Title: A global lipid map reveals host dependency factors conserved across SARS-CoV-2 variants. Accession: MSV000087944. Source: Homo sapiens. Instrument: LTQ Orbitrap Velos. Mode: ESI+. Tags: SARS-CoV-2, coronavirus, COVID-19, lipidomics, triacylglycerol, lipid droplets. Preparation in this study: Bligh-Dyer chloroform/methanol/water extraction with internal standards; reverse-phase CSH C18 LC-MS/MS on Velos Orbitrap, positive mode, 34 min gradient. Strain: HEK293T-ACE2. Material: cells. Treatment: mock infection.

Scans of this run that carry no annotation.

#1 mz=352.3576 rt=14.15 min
270.280|10.16  352.358|100.00

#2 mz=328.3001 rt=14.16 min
327.198|1.13  327.289|47.24  328.082|0.72  328.115|1.15  328.176|1.56  328.207|14.93  328.301|100.00

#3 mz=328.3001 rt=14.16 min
114.077|7.90  133.036|10.27  158.187|6.85  183.015|7.17  194.061|12.14  201.066|7.51  207.117|7.04  215.248|14.73  246.122|11.83  254.079|27.63  266.203|7.24  267.797|8.76  269.099|9.87  282.145|12.60  283.197|16.10  286.228|29.24  292.331|17.12  296.255|7.35  300.192|10.55  309.322|22.29  310.201|74.98  311.154|100.00

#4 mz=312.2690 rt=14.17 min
311.258|7.73  311.296|5.93  312.002|0.69  312.084|2.42  312.139|0.61  312.177|7.90  312.200|1.01  312.217|1.19  312.240|1.44  312.270|100.00  312.326|61.08  312.358|2.68

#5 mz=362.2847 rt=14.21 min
361.272|19.02  362.102|0.70  362.201|2.58  362.215|0.71  362.250|2.28  362.285|100.00  362.340|2.40  362.376|0.61

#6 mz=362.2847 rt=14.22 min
149.068|15.66  159.204|13.65  161.082|13.94  185.201|15.64  186.045|20.79  207.190|19.52  228.247|15.00  250.163|31.35  252.304|18.96  264.201|16.71  266.139|54.44  270.301|20.89  277.948|42.77  288.314|14.79  292.219|37.57  306.332|34.08  320.320|77.59  326.377|13.55  327.295|20.20  344.421|84.91  345.202|100.00  362.288|42.43

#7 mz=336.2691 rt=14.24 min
335.257|14.75  336.083|0.67  336.175|2.86  336.269|100.00  336.329|1.13

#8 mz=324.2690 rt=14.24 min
323.257|13.00  324.088|1.12  324.177|4.58  324.269|100.00  324.300|1.37  324.325|2.77  324.354|0.67

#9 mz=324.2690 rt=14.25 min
57.049|7.21  82.100|5.28  122.003|9.03  123.073|18.53  125.990|7.13  151.161|6.26  183.972|9.13  197.199|13.28  198.207|11.58  222.161|7.22  255.189|7.57  261.247|19.30  264.293|13.76  267.323|5.12  268.261|6.61  279.279|26.86  281.268|6.69  292.282|9.97  295.357|5.26  304.340|7.19  306.323|80.91  307.345|100.00

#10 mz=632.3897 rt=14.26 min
131.060|68.16  184.024|22.68  197.009|9.94  207.066|14.82  209.105|72.90  221.102|8.90  225.033|18.31  227.121|36.67  235.050|99.32  251.157|19.03  255.240|11.32  283.218|38.60  284.144|15.93  301.083|17.07  311.205|16.31  327.144|16.74  339.172|40.55  405.198|25.95  433.318|11.83  509.271|41.41  614.437|100.00  615.426|21.57

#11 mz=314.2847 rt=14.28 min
83.006|5.18  151.090|8.03  171.122|6.68  174.101|5.62  184.116|6.12  209.111|7.74  213.980|23.13  222.215|10.27  239.267|16.28  240.242|9.88  244.222|11.36  252.283|9.28  254.159|6.68  254.989|7.71  257.226|12.82  259.176|7.74  266.223|8.78  286.042|6.20  296.243|100.00  297.101|31.67  298.072|9.78  303.089|7.00

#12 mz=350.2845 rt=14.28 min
115.094|0.56  133.105|0.73  143.089|0.68  171.120|7.01  218.157|0.57  350.285|100.00

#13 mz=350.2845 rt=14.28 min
115.134|2.50  142.973|4.23  167.896|2.15  171.024|100.00  186.234|2.10  218.118|93.21  238.119|2.76  248.251|2.24  266.323|5.68  268.186|2.32  308.227|3.94  332.116|6.35  333.318|7.53

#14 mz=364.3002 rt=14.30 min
100.112|1.27  282.279|0.94  364.301|100.00

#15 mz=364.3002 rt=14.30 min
95.054|6.96  100.084|64.89  163.181|9.41  168.118|7.26  224.235|8.61  238.232|14.64  247.132|26.44  248.086|10.67  252.224|9.73  254.297|18.81  259.201|7.15  265.301|15.26  266.328|19.73  270.047|9.33  271.226|36.33  272.337|100.00  280.288|12.82  282.287|70.17  290.279|30.13  294.131|7.29  322.227|11.07  346.327|68.41

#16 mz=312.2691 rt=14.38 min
311.257|6.98  311.295|3.83  312.084|2.18  312.177|6.84  312.270|100.00  312.326|43.63  312.361|2.78

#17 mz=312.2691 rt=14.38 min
67.018|9.96  117.155|9.69  121.116|18.10  129.142|7.79  144.097|14.28  154.169|13.35  228.209|9.20  230.142|9.12  253.202|16.72  259.303|10.47  267.322|17.82  269.212|12.60  269.844|11.79  276.263|24.55  277.195|52.64  278.243|14.26  280.292|13.24  284.240|45.02  294.328|100.00  295.221|66.60  296.188|18.88  303.235|12.67

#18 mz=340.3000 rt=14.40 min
95.114|2.63  97.079|3.19  123.152|2.07  140.131|2.29  150.123|2.34  157.120|3.11  177.159|2.85  184.180|4.18  199.195|3.69  213.194|3.05  227.185|3.16  240.184|2.39  241.292|3.08  255.240|2.69  256.135|2.45  269.269|3.16  283.197|5.17  303.324|2.76  304.275|43.12  305.293|20.75  322.257|100.00  323.290|47.90

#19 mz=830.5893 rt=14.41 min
184.047|12.70  207.872|15.22  227.101|22.92  255.179|100.00  256.210|13.90  263.265|9.56  283.159|78.32  284.188|12.19  453.406|14.73  505.137|13.26  533.159|14.26  570.543|12.28  623.479|13.42  645.495|77.83  663.502|10.92  736.438|31.76  743.518|13.98  771.439|28.91  794.419|9.64  800.575|11.13  812.503|35.21  813.472|59.96

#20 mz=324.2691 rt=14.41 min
323.257|13.29  324.090|1.19  324.177|5.62  324.270|100.00  324.299|1.72  324.326|2.01  324.363|0.54

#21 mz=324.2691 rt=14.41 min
123.138|4.80  135.156|6.31  170.097|7.08  171.082|6.39  184.052|6.97  209.267|6.85  212.154|5.56  217.129|4.39  223.021|5.99  225.268|8.34  237.265|5.68  239.225|12.68  242.232|23.35  250.266|16.37  263.266|14.03  264.118|6.50  265.295|6.81  266.243|14.10  279.125|5.40  296.307|20.69  306.288|100.00  307.345|78.47

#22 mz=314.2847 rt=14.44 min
113.986|7.88  137.154|7.73  142.141|18.21  152.094|11.57  164.122|8.93  206.149|14.09  209.121|4.76  214.266|7.78  232.156|7.69  233.108|7.48  237.118|5.32  240.218|26.37  254.248|7.35  257.257|6.59  279.231|9.61  282.286|7.21  284.113|7.87  286.252|9.43  296.219|100.00  297.236|45.41  304.889|19.45  308.076|4.87

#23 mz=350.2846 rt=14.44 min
143.089|0.64  171.121|6.34  218.157|0.92  350.285|100.00

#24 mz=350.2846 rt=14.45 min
115.109|3.10  143.074|6.29  171.098|92.58  218.063|100.00  223.953|2.79  226.149|2.01  239.205|2.13  252.234|2.55  254.313|2.48  280.319|2.58  289.096|2.60  308.301|6.90  315.316|3.76  332.305|8.11  333.229|6.33

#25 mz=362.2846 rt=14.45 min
361.273|15.69  362.100|0.70  362.202|2.14  362.285|100.00  362.341|4.92  362.374|0.83

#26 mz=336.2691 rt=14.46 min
335.258|15.22  336.080|1.09  336.177|3.09  336.270|100.00  336.303|0.97  336.320|2.26  336.340|0.85

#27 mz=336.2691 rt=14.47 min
123.005|9.32  163.175|6.67  171.101|12.59  189.093|11.57  196.092|9.19  210.182|13.75  224.211|42.80  225.152|16.60  230.220|8.00  238.172|32.59  252.270|26.98  254.167|18.25  258.140|10.06  265.158|22.90  266.252|27.15  280.210|39.58  295.100|9.12  301.208|17.58  304.107|12.43  318.216|28.81  319.304|100.00  322.360|16.55

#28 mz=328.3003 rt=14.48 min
327.197|1.16  327.289|32.86  327.345|0.78  328.081|0.66  328.113|0.91  328.176|1.66  328.207|11.74  328.301|100.00  328.330|0.83  328.349|0.81  328.371|0.97

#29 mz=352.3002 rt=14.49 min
351.289|20.62  352.214|5.26  352.268|1.21  352.301|100.00  352.355|2.07

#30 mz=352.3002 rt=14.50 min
165.115|12.92  172.181|11.29  173.092|38.23  178.903|10.77  219.235|17.06  220.131|75.52  225.266|33.55  237.264|27.49  240.244|23.83  242.178|17.66  254.208|10.83  256.277|28.05  270.274|100.00  282.349|27.00  292.339|10.51  296.340|26.05  306.375|11.30  310.307|19.88  316.701|12.28  317.307|13.05  334.392|62.78  335.331|53.26

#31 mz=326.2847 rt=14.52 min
88.117|15.64  88.880|9.77  175.161|14.00  182.089|18.51  183.107|8.55  194.152|11.08  206.259|12.31  212.133|8.23  221.268|12.71  228.246|23.88  232.083|12.27  244.308|9.20  266.253|42.16  267.217|13.83  270.087|17.85  273.171|11.35  281.261|10.50  284.227|44.95  292.254|18.66  302.935|11.93  308.238|60.11  309.210|100.00

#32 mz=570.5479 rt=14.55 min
121.055|4.53  123.119|4.76  124.937|3.15  135.088|11.26  137.106|4.56  148.997|4.76  151.123|4.49  153.051|3.48  158.035|4.07  163.099|2.93  172.179|3.66  207.184|3.39  225.150|46.24  254.245|19.87  271.276|4.64  272.257|100.00  283.348|2.05  328.291|13.96  371.235|4.91  496.525|11.65  514.484|3.45  553.564|3.72

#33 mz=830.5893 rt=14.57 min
208.014|8.51  227.171|17.00  255.197|100.00  283.231|85.50  284.355|14.76  311.321|38.23  528.297|11.76  548.204|9.45  570.588|26.54  623.483|11.57  645.514|57.52  646.653|12.74  663.359|10.05  717.404|9.05  743.496|26.66  778.697|8.40  787.040|17.38  795.436|9.49  798.735|11.88  812.726|27.17  813.536|11.62  814.159|14.84

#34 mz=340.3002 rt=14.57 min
339.197|0.92  339.288|28.20  339.342|2.15  340.118|0.54  340.207|5.48  340.238|0.57  340.300|100.00  340.361|0.98

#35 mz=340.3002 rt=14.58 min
97.121|5.07  135.018|6.02  143.131|2.70  164.214|3.10  165.193|4.14  185.141|3.19  195.197|3.04  213.215|5.26  226.044|3.34  247.281|7.66  248.262|4.48  255.190|4.66  256.211|2.75  257.263|7.22  265.250|10.70  268.244|2.82  269.258|5.22  304.208|54.25  305.350|14.11  321.263|2.77  322.268|100.00  323.266|14.40

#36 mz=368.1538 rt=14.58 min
199.966|100.00

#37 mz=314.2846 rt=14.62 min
132.097|4.81  142.107|15.00  149.037|9.94  153.151|5.18  165.168|4.80  182.207|4.22  187.152|4.35  195.102|4.50  205.087|7.83  206.080|25.83  222.205|11.24  245.098|8.11  254.117|6.43  257.107|7.25  269.198|12.13  270.181|7.12  272.858|6.63  283.185|6.15  293.292|4.66  296.271|100.00  297.255|58.35  300.262|7.73

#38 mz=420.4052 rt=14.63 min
100.097|68.13  111.893|57.50  134.867|52.99  153.070|50.39  154.156|54.94  157.168|52.60  182.156|100.00  207.052|58.02  272.974|62.92  378.187|52.56  400.689|67.95

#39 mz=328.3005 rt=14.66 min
327.196|0.86  327.289|27.73  327.346|1.04  328.088|0.53  328.114|0.64  328.176|1.21  328.207|9.98  328.243|1.27  328.270|1.14  328.301|100.00

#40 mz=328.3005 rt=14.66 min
89.073|14.01  114.096|20.19  131.096|23.03  159.116|14.76  160.116|17.94  185.101|18.78  186.086|15.88  186.947|28.77  229.182|14.22  243.215|20.86  244.171|13.60  245.178|22.07  252.046|38.43  254.254|11.33  268.190|31.34  270.039|27.35  286.224|100.00  290.226|9.29  292.197|10.70  293.191|36.15  310.340|88.23  311.255|45.71

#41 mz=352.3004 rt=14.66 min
351.289|18.60  352.216|4.04  352.301|100.00  352.364|1.41

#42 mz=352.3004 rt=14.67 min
143.087|13.66  171.106|61.27  172.133|19.92  173.213|51.10  186.204|25.23  211.174|13.18  218.195|32.07  219.124|21.76  220.215|46.06  225.201|54.78  228.200|43.64  239.775|15.52  242.075|15.66  265.280|16.67  270.301|100.00  281.351|13.47  282.192|23.10  293.183|18.66  299.264|14.21  310.058|28.29  334.408|53.52  336.202|12.42

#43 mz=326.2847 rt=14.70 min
88.109|22.79  115.882|8.97  155.005|12.70  186.218|10.11  194.123|23.49  220.095|14.75  231.985|9.09  252.021|21.62  256.231|19.52  269.127|48.88  273.267|10.08  278.897|14.37  281.294|12.70  282.283|16.80  283.302|18.21  284.316|22.44  290.203|11.04  291.321|13.67  298.230|21.02  308.043|83.79  309.221|100.00  318.212|16.14

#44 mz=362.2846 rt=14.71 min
361.273|15.53  362.097|0.69  362.204|2.06  362.254|3.47  362.285|100.00  362.341|5.70  362.377|1.13

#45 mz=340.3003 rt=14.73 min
339.201|0.74  339.289|23.58  339.344|2.08  340.207|5.68  340.300|100.00  340.333|1.72  340.352|2.65  340.377|0.79  340.398|0.63

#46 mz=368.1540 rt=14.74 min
199.966|100.00

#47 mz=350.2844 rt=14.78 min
115.013|4.08  143.135|7.86  144.105|3.95  150.012|2.20  171.056|100.00  218.091|86.62  224.086|3.96  238.121|2.17  252.128|3.56  254.289|2.34  266.199|2.22  280.275|5.92  290.029|2.34  294.128|6.68  306.063|2.88  332.139|6.99  333.199|5.53

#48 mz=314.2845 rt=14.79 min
67.085|6.80  118.148|8.12  142.077|20.26  149.973|13.48  176.093|16.24  184.194|7.35  186.075|12.33  202.132|11.02  208.966|8.95  214.215|16.53  233.019|8.05  235.125|13.24  238.172|6.81  239.000|10.09  254.163|25.17  269.293|24.68  278.309|13.39  279.343|8.40  295.253|8.25  296.214|100.00  297.238|80.66  307.070|13.01

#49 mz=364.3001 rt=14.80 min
100.112|0.57  282.280|0.63  364.301|100.00

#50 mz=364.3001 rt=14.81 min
100.129|100.00  111.059|15.23  149.083|16.85  163.154|14.40  182.192|10.47  219.046|11.66  224.205|18.57  226.049|10.51  238.279|14.98  247.090|14.71  248.045|10.44  252.226|20.15  254.302|32.50  265.236|22.78  266.183|21.12  271.268|44.36  272.289|97.51  279.263|11.34  280.298|11.83  308.274|16.93  346.338|60.06  347.323|41.04

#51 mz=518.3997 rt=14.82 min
151.873|8.95  232.048|11.52  267.315|9.41  319.835|9.24  349.293|10.85  350.376|28.20  351.343|100.00  366.360|13.79  386.314|7.15  391.311|11.27  409.348|12.89  413.342|7.65  426.351|8.20  431.435|46.73  460.862|13.04  467.505|9.66  472.531|9.09  476.423|8.76  482.075|13.89  483.398|7.87  499.699|19.41  501.451|23.14

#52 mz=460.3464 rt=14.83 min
132.072|79.05  156.119|30.59  158.147|61.82  167.852|26.05  293.231|90.97  294.249|34.23  311.361|71.19  325.207|51.95  329.161|21.36  345.323|97.31  362.379|26.81  364.314|100.00  377.125|19.65  390.319|44.63  404.383|30.69  418.367|52.93  427.276|42.41  428.345|43.87  432.324|31.57  442.428|96.58  443.367|43.63  448.329|26.17

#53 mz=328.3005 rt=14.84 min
327.195|0.91  327.288|23.90  327.345|0.68  328.081|0.51  328.112|0.74  328.174|1.23  328.207|8.82  328.300|100.00  328.329|0.63  328.358|1.24  328.371|0.78

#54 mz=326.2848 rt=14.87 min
159.080|11.91  163.098|13.17  182.104|11.27  183.165|12.27  187.127|10.31  194.140|14.97  199.217|13.79  200.193|13.18  214.183|21.01  215.100|17.75  216.183|12.68  228.213|11.70  231.119|11.61  234.087|9.65  239.126|9.53  256.055|48.63  265.331|10.74  270.197|22.75  281.303|23.29  284.209|16.21  308.252|100.00  309.256|76.46

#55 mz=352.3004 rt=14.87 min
351.289|16.98  352.207|3.24  352.301|100.00  352.333|0.53  352.363|1.14  352.379|0.93

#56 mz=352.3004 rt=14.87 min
109.082|7.60  171.114|26.22  173.132|39.80  198.175|11.97  218.128|13.14  219.177|9.82  220.184|40.44  240.016|7.86  242.219|6.47  250.129|9.20  253.095|7.68  254.168|22.08  255.271|6.56  267.214|6.46  270.316|76.75  279.128|8.98  282.101|11.86  294.131|11.80  310.295|17.86  316.098|11.28  324.338|12.01  335.301|100.00

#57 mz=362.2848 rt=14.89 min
361.272|14.28  362.107|0.73  362.201|2.06  362.214|0.52  362.254|2.44  362.285|100.00  362.341|2.54  362.375|0.80

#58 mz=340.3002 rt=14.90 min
339.200|0.82  339.288|22.14  339.342|2.54  340.207|4.86  340.300|100.00  340.336|1.52  340.352|2.42  340.370|1.00

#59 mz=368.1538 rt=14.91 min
199.966|100.00

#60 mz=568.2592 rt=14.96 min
131.095|3.72  161.090|3.69  163.072|5.03  168.018|4.45  173.122|4.35  177.178|5.36  183.126|5.26  197.089|2.81  211.083|4.25  233.252|4.41  243.113|16.53  245.267|8.02  261.196|19.58  263.249|4.64  267.180|10.85  277.155|9.77  295.186|100.00  305.187|3.16  307.189|10.99  339.160|7.46  401.279|17.17  551.374|3.12
